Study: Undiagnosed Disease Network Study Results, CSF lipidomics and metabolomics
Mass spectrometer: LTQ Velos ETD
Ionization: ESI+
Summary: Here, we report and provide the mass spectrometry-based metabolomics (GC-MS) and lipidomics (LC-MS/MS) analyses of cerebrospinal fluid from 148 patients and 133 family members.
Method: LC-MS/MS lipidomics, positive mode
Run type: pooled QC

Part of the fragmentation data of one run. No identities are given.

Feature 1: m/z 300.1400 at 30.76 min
{"mz": [283.1066, 282.1336, 264.0662, 255.2392, 247.1682, 245.1118, 241.0847, 239.9474, 227.1678, 208.2027, 179.1870, 164.9894, 137.0145, 128.0289],
 "h": [100, 78, 7, 17, 18, 25, 13, 8, 7, 19, 8, 13, 12, 9]}

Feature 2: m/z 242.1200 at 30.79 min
{"mz": [225.1555, 224.1563, 206.1208, 200.1712, 198.1638, 196.1303, 184.0754, 183.0915, 182.0654, 169.0302, 98.0636, 81.0115],
 "h": [21, 58, 5, 14, 6, 5, 18, 22, 100, 22, 5, 5]}

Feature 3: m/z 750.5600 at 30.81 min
{"mz": [733.4498, 732.3882, 720.7947, 715.5379, 714.4994, 692.3909, 690.6317, 689.9077, 668.0515, 665.2129, 663.4581, 620.3141, 614.9303, 613.9926],
 "h": [25, 100, 26, 17, 16, 67, 95, 24, 23, 61, 31, 23, 28, 31]}

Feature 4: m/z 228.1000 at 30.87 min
{"mz": [211.0409, 210.0839, 194.1720, 193.0812, 192.1645, 186.9568, 186.1662, 182.1162, 175.0898, 169.9977, 169.0694, 168.0296, 140.0886, 114.0553],
 "h": [83, 100, 18, 44, 38, 36, 13, 20, 10, 36, 39, 51, 13, 12]}

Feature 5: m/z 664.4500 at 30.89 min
{"mz": [664.4585, 647.5452, 629.5337, 608.3943, 607.3906, 552.3315, 551.3277, 496.2686, 495.2651, 395.2645],
 "h": [11, 13, 6, 57, 6, 100, 23, 63, 25, 5]}

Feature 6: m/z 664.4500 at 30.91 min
{"mz": [647.4976, 646.5295, 629.4582, 608.3656, 607.4810, 552.3264, 551.3292],
 "h": [8, 8, 11, 100, 18, 17, 5]}

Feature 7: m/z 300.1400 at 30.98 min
{"mz": [283.1633, 282.0857, 264.0959, 258.8569, 257.8919, 255.2070, 245.0847, 240.0567, 208.0265, 186.0846, 180.0819, 177.1217, 137.0592, 125.0136],
 "h": [58, 100, 27, 7, 33, 13, 28, 35, 7, 16, 14, 7, 13, 18]}

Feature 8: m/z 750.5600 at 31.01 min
{"mz": [733.4496, 732.5294, 731.8356, 715.6578, 713.9294, 704.5374, 692.4134, 690.2347, 665.4224, 664.6542, 663.5259, 636.3677, 614.2183, 490.4288],
 "h": [52, 100, 48, 56, 24, 31, 80, 77, 74, 27, 55, 26, 65, 24]}

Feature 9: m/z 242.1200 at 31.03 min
{"mz": [225.1417, 224.1177, 206.1771, 199.8889, 185.8235, 183.9652, 183.0143, 181.9264, 169.0745, 168.0459, 149.9820, 146.0098, 128.1409, 98.0700],
 "h": [34, 90, 5, 22, 9, 5, 46, 100, 20, 6, 5, 5, 4, 8]}

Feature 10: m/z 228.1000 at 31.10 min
{"mz": [211.0840, 210.1794, 193.1956, 192.1096, 186.9836, 185.8669, 182.1443, 170.1270, 167.9072, 165.9349, 165.0431, 153.8565, 99.0060, 95.0204],
 "h": [88, 100, 25, 30, 33, 44, 9, 52, 49, 14, 8, 12, 10, 8]}

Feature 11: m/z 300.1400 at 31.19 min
{"mz": [283.1610, 282.1602, 258.1293, 256.9811, 256.1453, 254.2840, 241.0874, 240.2447, 218.2423, 154.1485, 137.0776, 104.9204],
 "h": [100, 41, 22, 9, 5, 9, 5, 30, 4, 13, 6, 5]}

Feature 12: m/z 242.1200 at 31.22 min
{"mz": [225.0779, 224.1281, 214.2622, 206.0954, 205.1985, 200.0728, 196.0509, 184.1845, 183.0717, 181.9969, 169.1785, 144.1833, 106.0052, 98.0381],
 "h": [39, 74, 8, 9, 16, 24, 25, 28, 25, 100, 31, 9, 7, 19]}

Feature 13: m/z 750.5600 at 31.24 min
{"mz": [733.4342, 732.6735, 731.9707, 714.6599, 713.8151, 692.3343, 691.1482, 690.2217, 676.3356, 665.2550, 664.4722, 663.3781, 614.3168, 472.0388],
 "h": [46, 100, 80, 24, 24, 77, 43, 54, 28, 43, 27, 73, 44, 23]}

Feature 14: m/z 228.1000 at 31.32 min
{"mz": [213.1456, 211.0881, 210.0740, 205.0967, 192.1716, 187.0654, 186.1060, 182.1880, 175.1069, 170.1578, 169.1352, 168.0123, 151.1396, 100.1007],
 "h": [8, 100, 84, 10, 28, 30, 25, 42, 17, 40, 17, 42, 13, 13]}

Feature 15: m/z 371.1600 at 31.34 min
{"mz": [355.0386, 354.2356, 353.0804, 311.2356, 297.1488, 289.0616, 283.1275, 268.2614, 259.1754, 241.0503, 239.0323, 221.0879, 147.0571, 128.9123],
 "h": [97, 22, 100, 31, 19, 29, 44, 28, 78, 25, 20, 15, 31, 24]}

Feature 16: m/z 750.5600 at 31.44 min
{"mz": [733.6553, 732.7389, 731.9491, 715.0051, 704.5297, 692.4265, 691.6411, 690.5164, 665.4166, 662.9534, 644.3309, 615.0651, 607.4681, 542.4138],
 "h": [62, 100, 48, 27, 29, 77, 36, 63, 65, 34, 23, 50, 25, 23]}

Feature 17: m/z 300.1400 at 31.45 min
{"mz": [283.0815, 282.0225, 266.0655, 258.1875, 245.1335, 243.8687, 241.0359, 226.0358, 198.1227],
 "h": [100, 16, 10, 6, 29, 21, 4, 6, 18]}

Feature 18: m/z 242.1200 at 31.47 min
{"mz": [225.2262, 224.2220, 223.1032, 206.2260, 200.0168, 197.1506, 196.1401, 184.1189, 181.9847, 169.0398, 168.0773, 142.0565, 114.1130, 98.0882],
 "h": [36, 82, 14, 9, 25, 7, 18, 13, 100, 26, 12, 10, 9, 9]}

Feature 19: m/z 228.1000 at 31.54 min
{"mz": [211.0740, 210.1581, 200.1234, 198.0515, 193.1588, 192.1122, 187.0011, 185.7960, 182.1070, 175.1357, 170.0109, 169.0671, 167.9953, 142.0784],
 "h": [87, 100, 24, 8, 17, 33, 17, 18, 25, 9, 14, 35, 62, 12]}

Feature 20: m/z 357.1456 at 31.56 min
{"mz": [340.2498, 339.2932, 329.1499, 315.2506, 311.2691, 297.1730, 283.0635, 269.1294, 265.2206, 223.0867, 209.0274, 196.9994, 137.0483, 123.0371],
 "h": [17, 92, 16, 19, 15, 28, 65, 29, 36, 17, 100, 26, 41, 33]}

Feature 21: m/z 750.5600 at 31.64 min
{"mz": [750.5555, 740.8524, 733.4398, 732.5339, 731.5984, 715.4038, 703.2610, 692.3499, 690.3491, 687.3110, 665.2898, 664.4664, 663.4397, 615.1125],
 "h": [100, 12, 31, 56, 24, 16, 12, 30, 41, 11, 45, 15, 16, 13]}

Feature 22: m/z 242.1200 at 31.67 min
{"mz": [225.2082, 224.2234, 200.0175, 197.2267, 184.0852, 182.9955, 181.9464, 172.1521, 169.1113, 164.1473, 158.1407, 155.0486, 142.1191, 111.0740],
 "h": [25, 63, 9, 7, 12, 29, 100, 5, 21, 7, 7, 5, 9, 6]}

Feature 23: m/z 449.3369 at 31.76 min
{"mz": [431.3125, 399.3371, 389.2816, 389.2201, 361.3043, 346.9057, 337.2347, 235.1303, 211.0953, 137.0576, 123.1169, 123.0808, 123.0408, 109.1008],
 "h": [94, 35, 35, 43, 43, 33, 100, 35, 44, 36, 56, 33, 46, 68]}

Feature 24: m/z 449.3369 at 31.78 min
{"mz": [440.5292, 432.2198, 431.2816, 413.3956, 405.0022, 391.3065, 390.2010, 389.2843, 375.2822, 367.1567, 361.3305, 349.3693, 335.1731, 319.1492],
 "h": [12, 19, 100, 11, 8, 18, 8, 43, 7, 7, 18, 9, 8, 6]}

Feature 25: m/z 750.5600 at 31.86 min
{"mz": [733.5288, 732.6389, 722.8465, 715.5667, 692.5115, 691.5309, 690.2894, 676.6732, 668.4415, 665.1847, 663.4828, 614.3110, 562.4504, 478.4926],
 "h": [58, 100, 11, 31, 48, 39, 72, 13, 18, 48, 33, 12, 22, 12]}

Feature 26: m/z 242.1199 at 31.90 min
{"mz": [225.2185, 224.1057, 207.1078, 206.0442, 200.1479, 199.2018, 196.1463, 185.0851, 184.1235, 183.0712, 182.0054, 169.0291, 125.9915, 81.0968],
 "h": [29, 100, 11, 6, 17, 12, 13, 7, 21, 23, 100, 17, 6, 6]}

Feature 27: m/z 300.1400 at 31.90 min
{"mz": [283.1376, 265.0958, 255.2365, 245.0622, 240.0847, 236.2612, 214.9351, 193.1764, 162.0994, 153.1065, 137.0662, 114.1304, 102.0680, 99.0172],
 "h": [100, 34, 25, 33, 95, 39, 26, 32, 50, 33, 37, 32, 40, 31]}

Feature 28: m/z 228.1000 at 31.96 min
{"mz": [211.1546, 210.1860, 193.1413, 192.1557, 186.9000, 186.0234, 183.1398, 182.1210, 175.0852, 170.0693, 169.1208, 168.0214, 155.1300, 110.9565],
 "h": [65, 100, 54, 59, 31, 20, 14, 38, 35, 55, 48, 67, 11, 17]}

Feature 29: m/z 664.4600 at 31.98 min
{"mz": [664.4578, 647.5456, 629.5360, 608.3942, 607.3897, 552.3315, 551.3278, 496.2685, 495.2650, 440.2064, 395.2645],
 "h": [12, 12, 5, 59, 6, 100, 24, 62, 24, 4, 4]}

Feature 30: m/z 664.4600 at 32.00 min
{"mz": [647.4137, 646.4822, 629.4744, 608.3257, 607.3531, 552.2889, 551.3566],
 "h": [9, 8, 10, 100, 13, 17, 5]}

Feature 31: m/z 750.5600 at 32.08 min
{"mz": [741.9265, 733.5439, 732.5145, 731.8485, 714.3978, 693.3688, 692.4837, 690.3459, 665.1259, 663.4102, 662.1938, 620.2621, 614.2141, 532.4545],
 "h": [23, 70, 100, 31, 22, 34, 55, 63, 61, 41, 29, 31, 22, 23]}

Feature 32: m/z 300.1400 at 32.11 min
{"mz": [283.2890, 245.0306, 242.0026, 240.0616, 239.0767, 183.0805, 177.0477, 171.1930, 169.2148, 156.1048, 154.1290, 127.0922, 114.0166, 98.0856],
 "h": [94, 100, 34, 46, 58, 40, 30, 47, 93, 67, 29, 56, 70, 26]}

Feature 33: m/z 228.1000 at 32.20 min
{"mz": [211.0594, 210.1648, 193.1574, 192.1701, 186.8644, 186.0514, 182.1552, 175.1529, 170.0598, 169.0691, 168.0543, 150.0899, 146.9305, 128.0409],
 "h": [100, 76, 18, 46, 28, 25, 31, 15, 56, 29, 41, 12, 11, 12]}

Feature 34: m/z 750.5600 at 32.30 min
{"mz": [733.3612, 732.6994, 732.0743, 715.5790, 692.3908, 691.3549, 690.4625, 668.7009, 665.2487, 663.2614, 620.3206, 614.2923, 607.8961, 560.4755],
 "h": [49, 100, 55, 46, 76, 44, 59, 25, 31, 55, 31, 27, 21, 25]}

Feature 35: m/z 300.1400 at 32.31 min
{"mz": [283.1688, 282.1912, 272.0849, 265.0296, 258.2529, 252.1910, 244.9546, 244.0385, 241.2864, 240.1260, 183.0776, 153.0871, 143.9878, 135.0805],
 "h": [32, 100, 17, 12, 8, 10, 21, 7, 19, 20, 10, 11, 18, 11]}

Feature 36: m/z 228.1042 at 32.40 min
{"mz": [211.0814, 210.0469, 193.0628, 186.9830, 186.1452, 182.1729, 170.0637, 169.0064, 168.0527, 157.9996, 153.8626, 145.9484, 144.1459, 114.0884],
 "h": [100, 84, 28, 39, 37, 44, 52, 50, 33, 9, 17, 9, 13, 10]}

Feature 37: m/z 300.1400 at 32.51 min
{"mz": [283.2111, 282.2906, 257.3047, 241.0640, 240.1151, 236.2613, 229.1396, 211.2253, 209.2674, 168.9732, 138.1751, 128.1237, 124.1679, 106.1267],
 "h": [40, 100, 18, 11, 44, 39, 20, 8, 30, 14, 7, 9, 10, 19]}

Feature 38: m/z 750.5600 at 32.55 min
{"mz": [742.1526, 733.2078, 732.5106, 731.8275, 693.4077, 692.3431, 691.2722, 690.3279, 665.1273, 663.5634, 620.2172, 615.0371, 614.1116, 490.9079],
 "h": [24, 62, 100, 26, 30, 80, 27, 46, 55, 32, 27, 28, 46, 22]}

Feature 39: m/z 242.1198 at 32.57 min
{"mz": [225.2329, 224.2008, 223.1193, 207.2129, 206.1381, 200.1437, 195.0796, 184.1500, 183.0406, 182.0007, 171.1849, 169.0424, 136.8923, 98.0425],
 "h": [20, 57, 6, 6, 7, 5, 7, 6, 14, 100, 5, 28, 6, 7]}

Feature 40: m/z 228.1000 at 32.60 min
{"mz": [226.0243, 211.1565, 210.1276, 200.2319, 194.0743, 192.9654, 192.1732, 185.8903, 182.1673, 170.0582, 169.1273, 168.0510, 137.0247, 125.1153],
 "h": [8, 100, 42, 19, 7, 16, 20, 9, 16, 53, 20, 47, 6, 7]}

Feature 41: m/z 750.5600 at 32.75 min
{"mz": [733.4209, 732.5400, 715.5319, 714.4589, 704.5185, 692.4351, 690.6772, 687.3721, 676.3342, 666.2609, 665.2747, 663.4166, 614.2922, 560.4032],
 "h": [67, 97, 23, 29, 46, 100, 46, 23, 32, 22, 44, 35, 41, 24]}

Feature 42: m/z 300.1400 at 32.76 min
{"mz": [283.2283, 282.2146, 270.0735, 266.3079, 265.1622, 264.3324, 259.0941, 258.1994, 254.9313, 251.9478, 197.0985, 195.0942, 163.0818, 113.9849],
 "h": [75, 100, 19, 16, 52, 21, 14, 16, 22, 14, 29, 17, 18, 15]}

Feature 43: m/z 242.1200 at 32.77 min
{"mz": [242.1209, 225.1354, 224.1334, 223.2558, 213.1411, 206.2492, 200.1680, 196.0428, 184.0822, 183.0373, 182.0438, 168.9989, 154.9081, 98.0798],
 "h": [9, 19, 79, 8, 10, 10, 11, 8, 15, 15, 100, 23, 7, 10]}

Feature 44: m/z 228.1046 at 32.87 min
{"mz": [211.0932, 210.1457, 200.1301, 193.1780, 192.1744, 187.0353, 186.0889, 185.1543, 182.0239, 175.1515, 170.1334, 169.0349, 168.0468, 154.0914],
 "h": [95, 100, 10, 42, 62, 29, 35, 12, 13, 24, 59, 35, 47, 10]}

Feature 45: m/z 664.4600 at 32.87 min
{"mz": [664.4602, 647.5445, 629.5347, 608.3937, 607.3898, 552.3311, 551.3271, 496.2678, 495.2649],
 "h": [11, 13, 6, 61, 6, 100, 22, 60, 24]}

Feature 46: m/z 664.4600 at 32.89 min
{"mz": [647.3894, 646.4789, 629.4980, 608.3037, 607.3398, 552.2041, 551.2001],
 "h": [9, 9, 10, 100, 15, 17, 4]}

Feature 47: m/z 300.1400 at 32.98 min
{"mz": [283.1715, 282.1595, 268.0509, 265.0503, 264.2981, 245.1365, 242.1416, 241.0339, 236.1288, 226.1036, 194.9152, 128.9379, 114.0144, 112.9887],
 "h": [100, 23, 19, 12, 42, 26, 17, 13, 20, 14, 11, 15, 10, 11]}

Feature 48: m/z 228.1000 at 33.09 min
{"mz": [211.1402, 210.1900, 200.1421, 193.1330, 192.1888, 186.9642, 186.1777, 175.1310, 170.1189, 169.0818, 168.0422, 140.1605, 124.1046, 112.1212],
 "h": [88, 100, 21, 56, 58, 29, 20, 19, 39, 51, 68, 21, 17, 21]}

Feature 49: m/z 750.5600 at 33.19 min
{"mz": [733.5911, 732.5392, 731.8450, 715.8040, 693.3657, 692.4164, 691.2300, 690.4495, 668.5238, 665.2053, 663.4742, 616.7988, 615.0792, 614.1934],
 "h": [71, 78, 38, 39, 29, 100, 18, 85, 18, 68, 58, 16, 30, 35]}

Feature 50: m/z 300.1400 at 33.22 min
{"mz": [283.1278, 282.2651, 271.9901, 265.1278, 241.9570, 241.1848, 195.0355, 189.0253, 184.1909, 169.1027, 158.9480, 143.1319, 95.0371, 83.1175],
 "h": [100, 24, 35, 10, 9, 14, 8, 7, 9, 6, 7, 14, 9, 8]}

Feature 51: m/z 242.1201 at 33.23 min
{"mz": [225.1135, 224.0619, 214.2201, 200.9880, 199.9360, 196.1495, 184.1375, 182.9788, 181.9035, 169.0595, 168.1611, 151.9025, 139.1136, 138.0120],
 "h": [26, 41, 14, 9, 20, 14, 13, 32, 100, 20, 8, 7, 5, 5]}

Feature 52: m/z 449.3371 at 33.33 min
{"mz": [440.3766, 432.2801, 431.2977, 413.3231, 408.1130, 405.3852, 403.2219, 391.3735, 389.2769, 387.2044, 375.3315, 361.2699, 335.1370, 312.9922],
 "h": [7, 14, 100, 9, 8, 6, 9, 16, 56, 9, 7, 25, 13, 9]}

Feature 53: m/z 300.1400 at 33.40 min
{"mz": [283.2123, 282.1989, 272.1291, 271.0433, 253.3166, 250.2975, 240.8607, 240.1801, 227.1815, 226.2710, 209.1642, 170.9441, 157.1001, 111.0881],
 "h": [100, 66, 26, 54, 53, 21, 61, 98, 34, 93, 20, 18, 25, 53]}

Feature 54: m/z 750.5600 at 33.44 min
{"mz": [733.3800, 732.2350, 715.4127, 704.3963, 692.4144, 690.2277, 676.4725, 668.7694, 665.9802, 665.1191, 663.2836, 629.6967, 615.1382, 614.1884],
 "h": [58, 83, 31, 28, 100, 63, 24, 31, 28, 53, 31, 22, 20, 43]}

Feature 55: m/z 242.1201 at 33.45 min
{"mz": [225.2631, 224.1771, 206.1888, 199.8349, 199.1106, 195.0754, 182.9837, 181.9841, 179.0909, 170.1474, 169.1966, 143.1503, 98.0929, 74.0564],
 "h": [13, 77, 19, 12, 9, 7, 19, 100, 7, 11, 30, 9, 8, 7]}

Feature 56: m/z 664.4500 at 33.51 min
{"mz": [647.5457, 629.5343, 608.3942, 607.3900, 552.3317, 551.3278, 496.2685, 495.2654, 395.2631],
 "h": [11, 6, 56, 6, 100, 24, 64, 24, 5]}

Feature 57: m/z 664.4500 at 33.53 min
{"mz": [647.5007, 646.5165, 629.4838, 608.3850, 607.5198, 552.2941, 551.3020],
 "h": [8, 7, 10, 100, 17, 16, 5]}

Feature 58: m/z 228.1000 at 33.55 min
{"mz": [211.1068, 210.1320, 193.1729, 192.0180, 187.1313, 182.0282, 170.0847, 169.1898, 167.9103, 158.1094, 154.0446, 141.9703, 112.0218, 110.0169],
 "h": [93, 100, 71, 54, 25, 28, 65, 67, 52, 22, 13, 15, 12, 12]}

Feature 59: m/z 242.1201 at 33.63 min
{"mz": [225.1578, 224.1091, 214.2048, 200.0481, 199.1912, 198.2049, 196.1674, 195.2153, 184.0833, 183.0153, 181.9765, 169.0963, 98.0511, 80.9952],
 "h": [21, 65, 8, 19, 9, 8, 16, 10, 13, 14, 100, 12, 9, 9]}

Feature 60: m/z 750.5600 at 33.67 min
{"mz": [733.5551, 732.4995, 731.7634, 715.4633, 714.4274, 692.2834, 690.6642, 689.6365, 665.2926, 663.5754, 646.4721, 632.4631, 614.2343, 560.5431],
 "h": [69, 100, 33, 29, 37, 96, 63, 39, 76, 53, 23, 31, 32, 25]}
